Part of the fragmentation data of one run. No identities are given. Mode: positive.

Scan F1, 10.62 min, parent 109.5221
| No. | mass | Relative intensity |
| :--- | :--- | :--- |
| 1 | 87.0047 | 100 |
| 2 | 96.0099 | 36 |
| 3 | 86.0071 | 6 |
| 4 | 77.9992 | 4 |

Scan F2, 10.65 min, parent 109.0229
| No. | mass | Relative intensity |
| :--- | :--- | :--- |
| 1 | 87.0046 | 100 |
| 2 | 96.0098 | 35 |
| 3 | 86.0069 | 9 |
| 4 | 77.9993 | 5 |
| 5 | 72.9377 | 4 |

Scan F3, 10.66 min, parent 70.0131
| No. | mass | Relative intensity |
| :--- | :--- | :--- |
| 1 | 67.8159 | 100 |
| 2 | 61.4019 | 84 |
| 3 | 53.2301 | 76 |

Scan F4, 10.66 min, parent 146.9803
| No. | mass | Relative intensity |
| :--- | :--- | :--- |
| 1 | 123.9648 | 100 |
| 2 | 124.0154 | 45 |
| 3 | 64.9282 | 22 |
| 4 | 142.0258 | 15 |
| 5 | 146.9807 | 6 |
| 6 | 92.0189 | 4 |

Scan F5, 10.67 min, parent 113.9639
| No. | mass | Relative intensity |
| :--- | :--- | :--- |
| 1 | 71.0300 | 100 |
| 2 | 80.0352 | 48 |

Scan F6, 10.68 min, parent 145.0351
| No. | mass | Relative intensity |
| :--- | :--- | :--- |
| 1 | 121.9664 | 100 |
| 2 | 122.0194 | 40 |
| 3 | 90.0202 | 23 |
| 4 | 62.9298 | 23 |
| 5 | 81.0149 | 13 |
| 6 | 85.0402 | 5 |
| 7 | 60.9585 | 4 |
| 8 | 89.0216 | 4 |

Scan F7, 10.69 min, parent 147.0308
| No. | mass | Relative intensity |
| :--- | :--- | :--- |
| 1 | 123.9646 | 100 |
| 2 | 124.0151 | 55 |
| 3 | 64.9280 | 24 |
| 4 | 142.0259 | 13 |
| 5 | 92.0186 | 6 |
| 6 | 122.0198 | 6 |
| 7 | 83.0133 | 4 |

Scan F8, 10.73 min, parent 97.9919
| No. | mass | Relative intensity |
| :--- | :--- | :--- |
| 1 | 57.0456 | 100 |
| 2 | 56.0504 | 56 |
| 3 | 56.9656 | 15 |

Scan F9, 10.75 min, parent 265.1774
| No. | mass | Relative intensity |
| :--- | :--- | :--- |
| 1 | 207.1353 | 100 |
| 2 | 265.1773 | 55 |
| 3 | 72.0116 | 5 |
| 4 | 71.9992 | 5 |
| 5 | 81.0247 | 5 |

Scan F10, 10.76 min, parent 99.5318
| No. | mass | Relative intensity |
| :--- | :--- | :--- |
| 1 | 57.0456 | 100 |

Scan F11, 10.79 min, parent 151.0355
| No. | mass | Relative intensity |
| :--- | :--- | :--- |
| 1 | 97.0100 | 100 |
| 2 | 87.0046 | 72 |
| 3 | 88.0047 | 45 |
| 4 | 96.0098 | 22 |
| 5 | 106.0152 | 14 |
| 6 | 111.0206 | 12 |
| 7 | 131.9742 | 11 |
| 8 | 113.9640 | 9 |
| 9 | 133.9744 | 8 |
| 10 | 115.9644 | 7 |

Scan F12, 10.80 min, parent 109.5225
| No. | mass | Relative intensity |
| :--- | :--- | :--- |
| 1 | 87.0046 | 100 |
| 2 | 96.0098 | 32 |
| 3 | 86.0070 | 6 |

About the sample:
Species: Equus caballus
Method: dd-MS2 acquisition
Health: equine metabolic syndrome
Material: blood plasma
Study: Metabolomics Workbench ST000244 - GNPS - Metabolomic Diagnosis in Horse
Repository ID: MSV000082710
